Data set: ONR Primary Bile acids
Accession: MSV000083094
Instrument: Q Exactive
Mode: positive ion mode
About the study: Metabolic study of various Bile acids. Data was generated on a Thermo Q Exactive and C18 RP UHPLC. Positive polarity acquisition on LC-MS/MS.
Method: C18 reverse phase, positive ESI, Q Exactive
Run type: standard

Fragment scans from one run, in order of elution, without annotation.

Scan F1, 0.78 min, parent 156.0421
58.0655 / 2; 61.8939 / 2; 72.9374 / 62; 73.9379 / 3; 74.0968 / 14; 74.9380 / 3; 76.9410 / 2; 90.9478 / 37; 96.9372 / 3; 96.9692 / 2; 102.9487 / 2; 108.9582 / 9; 113.9637 / 100; 114.9662 / 5; 115.9639 / 13; 130.0632 / 11; 131.9742 / 57; 132.9587 / 9; 132.9769 / 4; 133.9747 / 3; 137.9644 / 2; 140.9512 / 3; 156.0421 / 91

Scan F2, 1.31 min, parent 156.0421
58.0656 / 3; 72.9374 / 67; 73.9379 / 2; 74.0966 / 15; 90.9478 / 36; 102.9485 / 3; 108.9582 / 11; 113.9637 / 100; 114.9657 / 11; 115.9640 / 11; 130.0629 / 11; 131.9742 / 78; 132.9580 / 3; 132.9766 / 5; 133.9747 / 5; 140.9518 / 2; 142.9666 / 4; 144.9661 / 2; 156.0421 / 92

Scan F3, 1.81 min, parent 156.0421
53.8942 / 2; 58.0655 / 2; 72.9373 / 62; 73.9377 / 3; 74.0966 / 15; 90.9476 / 37; 102.9486 / 3; 108.9585 / 5; 113.9637 / 97; 114.9648 / 5; 115.9641 / 14; 130.0627 / 10; 131.9742 / 65; 132.9588 / 5; 132.9766 / 5; 133.9748 / 5; 142.9664 / 3; 150.9692 / 3; 156.0422 / 100

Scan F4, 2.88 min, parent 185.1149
84.9599 / 100; 102.9704 / 23; 120.9808 / 21; 134.0126 / 16; 143.9973 / 7; 162.0075 / 35; 169.2005 / 4; 185.1152 / 74

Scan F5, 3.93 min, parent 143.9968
56.9653 / 4; 70.0129 / 2; 78.9972 / 2; 79.0180 / 13; 84.9598 / 46; 88.0232 / 16; 97.0076 / 12; 102.9702 / 14; 104.0086 / 2; 120.0237 / 12; 120.9808 / 10; 121.9661 / 9; 122.0192 / 100; 134.0124 / 3; 138.9916 / 1

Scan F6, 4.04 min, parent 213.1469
55.9753 / 3; 84.9599 / 7; 88.0757 / 16; 131.9296 / 7; 141.0006 / 5; 145.0424 / 6; 149.9402 / 34; 158.0270 / 7; 213.1452 / 100

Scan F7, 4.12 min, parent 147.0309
64.9277 / 6; 88.9526 / 2; 97.0076 / 7; 122.0192 / 9; 123.0227 / 3; 123.9643 / 22; 124.0149 / 100; 128.9501 / 2; 130.0287 / 2; 142.0257 / 18

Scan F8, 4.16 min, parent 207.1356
61.9919 / 3; 84.9598 / 100; 102.9702 / 20; 115.0062 / 3; 115.9640 / 3; 120.9813 / 12; 125.9862 / 13; 143.9971 / 30; 149.0597 / 5; 164.0835 / 3; 207.1361 / 16

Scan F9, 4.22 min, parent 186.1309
52.9333 / 7; 61.0108 / 9; 62.9902 / 6; 72.9653 / 6; 79.0211 / 76; 81.0004 / 11; 84.9597 / 33; 88.0168 / 6; 88.0217 / 34; 93.0365 / 64; 95.0160 / 39; 107.0519 / 14; 145.1042 / 15; 163.1149 / 100

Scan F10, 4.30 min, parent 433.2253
86.9860 / 11; 132.0165 / 10; 170.1708 / 10; 397.2028 / 11; 415.2177 / 49; 433.2256 / 100

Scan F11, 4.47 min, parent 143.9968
56.9653 / 6; 60.9581 / 2; 62.9295 / 3; 70.0128 / 4; 78.9972 / 1; 79.0181 / 32; 84.9598 / 49; 88.0232 / 33; 97.0076 / 10; 97.0286 / 3; 102.9702 / 14; 104.0086 / 2; 120.0236 / 10; 120.9808 / 11; 121.9661 / 12; 122.0193 / 100; 134.0124 / 3; 138.9918 / 2

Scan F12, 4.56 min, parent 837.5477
58.0189 / 1; 67.9813 / 1; 159.1172 / 2; 160.1209 / 2; 337.1492 / 2; 355.2619 / 7; 356.2672 / 2; 429.2613 / 100; 430.2651 / 19; 431.2751 / 13; 446.2209 / 2; 447.2461 / 2; 465.2515 / 7; 572.4088 / 2

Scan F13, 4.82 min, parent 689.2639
87.0878 / 6; 89.9188 / 7; 98.1247 / 6; 283.1253 / 30; 401.1326 / 15; 411.4513 / 7; 467.3624 / 8; 581.2065 / 10; 689.2638 / 100

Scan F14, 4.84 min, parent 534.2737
54.0678 / 2; 80.9817 / 2; 103.8724 / 2; 170.0108 / 2; 187.8853 / 2; 200.9115 / 2; 399.2184 / 3; 411.2205 / 10; 429.2303 / 37; 430.2330 / 3; 447.2423 / 100; 448.2455 / 8; 465.2526 / 65; 483.2632 / 39; 484.2697 / 4; 493.2459 / 10; 511.2561 / 21

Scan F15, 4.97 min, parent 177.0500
58.0655 / 5; 69.9975 / 3; 88.0216 / 16; 119.0492 / 23; 135.0434 / 4; 135.1171 / 4; 149.0233 / 100; 172.9520 / 7

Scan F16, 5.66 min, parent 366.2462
88.0758 / 60; 135.0804 / 100; 136.0835 / 3; 236.2332 / 4; 366.2461 / 18

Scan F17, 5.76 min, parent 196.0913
71.9524 / 5; 72.9374 / 20; 90.9477 / 9; 108.9584 / 2; 110.0713 / 4; 113.9637 / 100; 131.9742 / 74; 135.0437 / 1; 136.0473 / 5; 138.0661 / 30; 139.0695 / 2; 149.9849 / 4; 151.0983 / 2; 154.9903 / 2; 167.0705 / 1; 173.0007 / 3; 196.0913 / 18

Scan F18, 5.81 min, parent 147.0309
56.9649 / 2; 64.9277 / 16; 83.0131 / 2; 97.0075 / 3; 102.9894 / 2; 105.9540 / 7; 111.9944 / 2; 122.0193 / 8; 123.9644 / 99; 124.0150 / 100; 142.0254 / 14

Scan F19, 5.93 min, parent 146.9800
59.0844 / 1; 64.9276 / 20; 83.0128 / 2; 97.0077 / 6; 102.9894 / 2; 105.9538 / 3; 117.0732 / 2; 119.0857 / 2; 122.0193 / 9; 123.9644 / 91; 124.0150 / 100; 142.0256 / 17; 146.9797 / 2

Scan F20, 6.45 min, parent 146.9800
56.9652 / 1; 64.9276 / 18; 92.0180 / 3; 97.0075 / 2; 102.9896 / 2; 105.9537 / 8; 105.9624 / 1; 116.0206 / 1; 122.0188 / 5; 123.9643 / 100; 124.0150 / 60; 142.0256 / 11; 146.9803 / 2

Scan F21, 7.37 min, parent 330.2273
68.0418 / 2; 144.0694 / 2; 153.0029 / 11; 155.0191 / 12; 171.0138 / 100; 223.1177 / 9; 239.1124 / 28; 240.1165 / 3; 307.2115 / 12

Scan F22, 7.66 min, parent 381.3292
52.0497 / 3; 77.9945 / 3; 79.9440 / 3; 129.0479 / 20; 145.0426 / 25; 179.0871 / 3; 363.3194 / 6; 381.3291 / 100

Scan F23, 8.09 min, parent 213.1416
60.0448 / 2; 83.0856 / 2; 88.0759 / 7; 89.9064 / 2; 90.9032 / 11; 102.0920 / 1; 121.9566 / 3; 129.0481 / 5; 130.9331 / 5; 130.9584 / 1; 131.9299 / 27; 139.8568 / 1; 141.0006 / 5; 145.0427 / 3; 148.9437 / 9; 148.9693 / 10; 149.9405 / 100; 158.0266 / 1; 167.9511 / 10; 172.9566 / 8; 195.1310 / 3; 213.1420 / 25

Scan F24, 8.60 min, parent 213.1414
60.0447 / 2; 67.9273 / 2; 83.0859 / 3; 88.0757 / 7; 90.9033 / 9; 96.9955 / 1; 97.1011 / 2; 121.9570 / 2; 129.0477 / 8; 131.9299 / 19; 139.9675 / 2; 140.9997 / 2; 145.0429 / 6; 148.9436 / 6; 148.9691 / 2; 149.9406 / 100; 165.8852 / 2; 167.1343 / 2; 167.9510 / 9; 170.1912 / 2; 172.9566 / 7; 195.1311 / 6; 197.1104 / 3; 213.1421 / 30

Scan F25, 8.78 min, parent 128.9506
55.9350 / 11; 59.9307 / 10; 63.9859 / 2; 70.0655 / 4; 83.0858 / 3; 85.0070 / 15; 86.0065 / 100; 87.0920 / 4; 88.0756 / 6; 90.9479 / 3; 94.0123 / 4; 95.0116 / 21; 98.0136 / 5; 104.9521 / 3; 111.9683 / 27; 112.9671 / 6; 118.9678 / 5; 128.9509 / 6

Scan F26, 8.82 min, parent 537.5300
51.9157 / 5; 281.2941 / 16; 282.2785 / 100; 299.3049 / 16; 328.3270 / 7; 338.2116 / 7; 392.9592 / 7

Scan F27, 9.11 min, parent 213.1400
54.0821 / 2; 60.0644 / 2; 71.0607 / 2; 83.0855 / 3; 88.0757 / 9; 90.9033 / 11; 97.1011 / 3; 121.9569 / 2; 129.0479 / 7; 131.9296 / 17; 139.9674 / 2; 145.0428 / 11; 148.9430 / 2; 149.9403 / 100; 167.9509 / 8; 170.1906 / 3; 172.9565 / 10; 179.0998 / 2; 195.1309 / 3; 213.1420 / 30

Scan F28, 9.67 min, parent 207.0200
98.9607 / 1; 115.9641 / 100; 116.0529 / 1; 116.9725 / 6; 133.9747 / 51; 156.9899 / 3; 165.1132 / 1; 165.9911 / 7; 184.0017 / 18

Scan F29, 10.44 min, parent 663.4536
57.0704 / 12; 67.9248 / 5; 218.0184 / 6; 273.2966 / 7; 323.3818 / 8; 327.0772 / 12; 383.1398 / 46; 391.3127 / 7; 399.2467 / 7; 439.2029 / 47; 495.2665 / 100; 516.0856 / 7; 551.3305 / 35; 607.3874 / 11

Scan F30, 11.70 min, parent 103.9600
54.0474 / 2; 62.9295 / 100; 75.9952 / 3; 90.1096 / 2

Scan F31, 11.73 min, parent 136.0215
54.0344 / 2; 86.9906 / 1; 94.0653 / 2; 95.0606 / 3; 108.0810 / 2; 109.0760 / 4; 110.0598 / 2; 118.0661 / 1; 136.0216 / 100

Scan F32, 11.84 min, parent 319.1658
64.9778 / 15; 88.0678 / 2; 90.9765 / 16; 182.8937 / 2; 221.7766 / 2; 250.9145 / 2; 278.1409 / 2; 316.0118 / 2; 319.1664 / 100

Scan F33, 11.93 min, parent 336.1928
55.8937 / 3; 124.0871 / 6; 136.9532 / 5; 164.9487 / 8; 172.0876 / 4; 177.1900 / 3; 189.1144 / 5; 200.8818 / 4; 213.1141 / 34; 218.8681 / 7; 227.8805 / 8; 228.8778 / 7; 232.8697 / 4; 237.1140 / 5; 245.8912 / 7; 246.8879 / 16; 254.1396 / 5; 262.8825 / 5; 271.8686 / 7; 272.8667 / 34; 289.8814 / 21; 290.8772 / 46; 295.1674 / 4; 336.1927 / 100
